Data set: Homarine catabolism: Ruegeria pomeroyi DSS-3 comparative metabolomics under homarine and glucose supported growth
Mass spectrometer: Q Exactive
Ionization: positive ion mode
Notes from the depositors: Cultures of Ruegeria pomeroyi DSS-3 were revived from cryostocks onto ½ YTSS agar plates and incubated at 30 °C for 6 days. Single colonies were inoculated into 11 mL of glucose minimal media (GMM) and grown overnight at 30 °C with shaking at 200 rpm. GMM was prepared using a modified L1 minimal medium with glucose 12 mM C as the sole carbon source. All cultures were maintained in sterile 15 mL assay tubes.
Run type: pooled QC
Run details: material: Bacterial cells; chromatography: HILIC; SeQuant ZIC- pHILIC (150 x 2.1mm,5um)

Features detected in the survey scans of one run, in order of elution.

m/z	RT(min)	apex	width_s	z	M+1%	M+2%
96.0561	4.05	5.7e4	4	-	-	-
99.0921	4.05	5.1e4	4	-	-	-
139.0866	4.05	4.7e4	7	-	-	-
143.0815	4.05	4.7e4	6	-	-	-
195.0878	4.05	4.5e4	4	-	-	-
111.0668	4.05	4.4e4	6	-	-	-
233.1133	4.05	4.3e4	5	-	-	-
135.0665	4.05	4.0e4	4	-	-	-
157.0972	4.05	4.0e4	5	-	-	-
202.1084	4.05	4.0e4	9	-	-	-
141.1022	4.05	3.3e4	5	-	-	-
168.0768	4.05	3.2e4	8	-	-	-
234.1343	4.05	3.1e4	7	-	-	-
155.0816	4.05	2.7e4	4	-	-	-
170.1288	4.05	2.4e4	14	-	-	-
216.1240	4.05	2.4e4	5	-	-	-
117.1025	4.05	2.3e4	21	-	-	-
127.0503	4.05	2.2e4	13	-	-	-
121.0762	4.05	2.2e4	10	-	-	-
100.0874	4.05	2.1e4	11	-	-	-
120.0559	4.05	1.9e4	22	-	-	-
187.1442	4.05	1.6e4	67	-	-	-
469.9381	4.07	2.1e4	53	-	-	-
146.0811	4.07	1.7e4	64	-	-	-
228.2322	4.08	1.3e5	65	1	17	-
538.1631	4.08	1.9e4	129	-	-	-
258.2791	4.08	1.6e4	84	-	-	-
150.1125	4.10	8.5e4	8	-	-	-
98.0969	4.10	1.8e4	96	-	-	-
161.1285	4.11	9.6e4	7	-	-	-
127.0728	4.11	5.8e4	39	-	-	-
186.1853	4.11	2.5e4	21	-	-	-
180.1210	4.13	1.5e5	8	-	-	-
230.2478	4.13	9.2e4	54	1	19	-
163.0945	4.13	4.3e4	7	-	-	-
150.0883	4.13	3.4e4	9	-	-	-
179.1259	4.13	3.2e4	148	-	-	-
136.1060	4.13	2.5e4	7	-	-	-
131.1563	4.13	1.9e4	8	-	-	-
132.0778	4.15	4.8e4	8	-	-	-
132.0445	4.15	3.9e4	8	-	-	-
163.1168	4.15	3.5e4	7	-	-	-
478.8650	4.15	1.6e4	38	-	-	-
218.9364	4.18	1.7e4	67	-	-	-
315.3006	4.19	5.5e4	37	-	-	-
150.0775	4.19	3.4e4	26	-	-	-
278.9031	4.19	2.7e4	51	-	-	-
127.0728	4.23	5.8e4	12	-	-	-
244.2635	4.23	3.4e4	96	-	-	-
262.1243	4.23	2.7e4	34	-	-	-
160.1332	4.23	1.8e4	29	-	-	-
174.1852	4.23	1.6e4	40	-	-	-
332.1619	4.29	1.7e4	26	-	-	-
136.0758	4.32	2.5e4	52	-	-	-
139.0502	4.34	2.9e4	22	-	-	-
237.1961	4.34	1.8e4	61	-	-	-
380.3369	4.34	1.6e4	109	-	-	-
475.2970	4.37	2.2e4	26	-	-	-
234.0670	4.37	1.9e4	39	-	-	-
100.1125	4.40	1.3e5	108	-	-	-
112.0621	4.40	5.1e4	28	-	-	-
72.0815	4.45	1.1e5	56	-	-	-
121.0888	4.45	1.7e4	83	-	-	-
60.0582	4.48	7.8e4	58	-	-	-
188.1281	4.48	1.8e4	79	-	-	-
385.1577	4.49	1.8e4	35	-	-	-
355.3682	4.49	1.6e4	47	-	-	-
120.0810	4.51	1.3e5	15	-	-	-
133.0635	4.51	2.6e4	53	-	-	-
377.1454	4.51	2.5e4	38	-	-	-
65.0267	4.51	2.3e4	89	-	-	-
382.1496	4.51	1.9e4	41	-	-	-
102.0667	4.53	2.2e5	4	-	-	-
117.0662	4.53	2.0e5	4	-	-	-
87.0923	4.53	2.0e5	4	-	-	-
127.0868	4.53	1.9e5	4	-	-	-
145.0972	4.53	1.9e5	4	-	-	-
113.0713	4.53	1.7e5	4	-	-	-
115.0869	4.53	1.7e5	4	-	-	-
125.0711	4.53	1.7e5	4	-	-	-
99.0557	4.53	1.7e5	4	-	-	-
138.0662	4.53	1.6e5	4	-	-	-
170.0925	4.53	1.6e5	6	-	-	-
100.0510	4.53	1.5e5	4	-	-	-
111.0920	4.53	1.4e5	4	-	-	-
128.0820	4.53	1.4e5	4	-	-	-
150.1027	4.53	1.4e5	5	-	-	-
108.0560	4.53	1.3e5	6	-	-	-
89.0715	4.53	1.3e5	4	-	-	-
111.0556	4.53	1.2e5	4	-	-	-
114.0665	4.53	1.2e5	4	-	-	-
153.0771	4.53	1.2e5	4	-	-	-
220.1190	4.53	1.1e5	4	-	-	-
103.0870	4.53	1.1e5	4	-	-	-
126.1028	4.53	1.1e5	4	-	-	-
143.0816	4.53	1.0e5	5	-	-	-
176.0928	4.53	1.0e5	4	-	-	-
129.0660	4.53	9.5e4	4	-	-	-
148.0869	4.53	9.3e4	7	-	-	-
139.0866	4.53	8.6e4	5	-	-	-
195.0877	4.53	7.7e4	4	-	-	-
232.1194	4.53	7.6e4	4	-	-	-
109.0764	4.53	7.4e4	4	-	-	-
141.0660	4.53	6.0e4	6	-	-	-
233.1140	4.53	5.8e4	5	-	-	-
100.0398	4.53	5.8e4	6	-	-	-
69.0454	4.53	5.7e4	12	-	-	-
99.0922	4.53	5.6e4	4	-	-	-
96.0561	4.53	5.2e4	4	-	-	-
129.1024	4.53	5.0e4	6	-	-	-
204.1239	4.53	4.9e4	5	-	-	-
155.0815	4.53	4.5e4	5	-	-	-
135.0666	4.53	4.4e4	6	-	-	-
157.0973	4.53	4.4e4	4	-	-	-
127.0741	4.53	3.8e4	7	-	-	-
127.0503	4.53	3.2e4	10	-	-	-
251.1264	4.53	3.2e4	4	-	-	-
128.0707	4.53	2.9e4	94	-	-	-
114.0553	4.53	2.9e4	7	-	-	-
262.1432	4.53	2.7e4	10	-	-	-
244.1184	4.53	2.7e4	7	-	-	-
257.1499	4.53	2.4e4	13	-	-	-
198.1236	4.53	2.4e4	8	-	-	-
68.0502	4.53	1.8e4	42	-	-	-
423.1827	4.56	1.8e4	87	-	-	-
404.0320	4.56	1.7e4	24	-	-	-
408.3681	4.56	1.7e4	59	-	-	-
107.9671	4.60	9.8e4	27	-	-	-
367.3318	4.60	2.0e4	59	-	-	-
211.1076	4.60	1.9e4	7	-	-	-
319.0546	4.62	5.4e4	28	-	-	-
192.9445	4.62	2.0e4	20	-	-	-
478.8649	4.62	1.9e4	66	-	-	-
222.1488	4.62	1.8e4	101	-	-	-
108.9642	4.64	1.8e4	20	-	-	-
134.0903	4.65	3.2e4	34	-	-	-
133.0634	4.65	3.1e4	11	-	-	-
405.1349	4.67	6.9e4	49	-	-	-
148.9934	4.67	2.5e4	27	-	-	-
123.9409	4.67	2.5e4	24	-	-	-
244.1907	4.67	2.3e4	42	-	-	-
355.3680	4.68	1.8e4	58	-	-	-
135.0965	4.70	5.3e4	36	-	-	-
227.1633	4.72	1.8e4	40	-	-	-
383.2174	4.72	1.7e4	64	-	-	-
140.1070	4.72	1.7e4	77	-	-	-
162.0761	4.73	4.6e4	37	-	-	-
182.1086	4.73	2.1e4	19	-	-	-
180.0957	4.73	2.0e4	31	-	-	-
121.0762	4.73	1.6e4	7	-	-	-
220.1696	4.76	1.6e4	15	-	-	-
169.1084	4.78	2.1e5	6	-	-	-
85.0766	4.78	2.1e5	4	-	-	-
128.0819	4.78	2.1e5	4	-	-	-
126.0663	4.78	2.0e5	4	-	-	-
136.0870	4.78	1.9e5	6	-	-	-
87.0922	4.78	1.8e5	4	-	-	-
99.0670	4.78	1.7e5	7	-	-	-
115.0868	4.78	1.7e5	4	-	-	-
139.0977	4.78	1.7e5	6	-	-	-
103.0870	4.78	1.6e5	4	-	-	-
113.0712	4.78	1.6e5	4	-	-	-
156.0768	4.78	1.3e5	6	-	-	-
163.0978	4.78	1.3e5	6	-	-	-
114.0665	4.78	1.3e5	4	-	-	-
149.0822	4.78	1.3e5	5	-	-	-
145.0972	4.78	1.3e5	4	-	-	-
100.0510	4.78	1.2e5	4	-	-	-
125.0711	4.78	1.2e5	4	-	-	-
152.0819	4.78	1.2e5	6	-	-	-
84.0562	4.78	1.1e5	5	-	-	-
126.1027	4.78	1.1e5	6	-	-	-
111.0920	4.78	1.1e5	4	-	-	-
127.0867	4.78	1.1e5	4	-	-	-
220.1188	4.78	8.5e4	6	-	-	-
153.0771	4.78	8.1e4	4	-	-	-
150.1026	4.78	7.5e4	8	-	-	-
108.0562	4.78	6.9e4	6	-	-	-
143.0815	4.78	6.6e4	6	-	-	-
129.1024	4.78	6.0e4	10	-	-	-
195.0877	4.78	5.8e4	6	-	-	-
176.0926	4.78	5.6e4	9	-	-	-
139.0865	4.78	5.6e4	7	-	-	-
157.0971	4.78	5.3e4	4	-	-	-
99.0921	4.78	4.9e4	4	-	-	-
148.0869	4.78	4.8e4	8	-	-	-
156.1131	4.78	4.8e4	6	-	-	-
127.0615	4.78	4.6e4	5	-	-	-
141.0658	4.78	4.5e4	4	-	-	-
111.0668	4.78	4.3e4	9	-	-	-
85.0402	4.78	4.1e4	8	-	-	-
234.1344	4.78	3.7e4	7	-	-	-
233.1134	4.78	3.7e4	5	-	-	-
120.0558	4.78	3.4e4	8	-	-	-
100.0874	4.78	3.2e4	9	-	-	-
135.0666	4.78	3.1e4	8	-	-	-
159.0764	4.78	3.1e4	12	-	-	-
216.1238	4.78	2.9e4	10	-	-	-
141.1022	4.78	2.9e4	8	-	-	-
221.1155	4.78	2.5e4	7	-	-	-
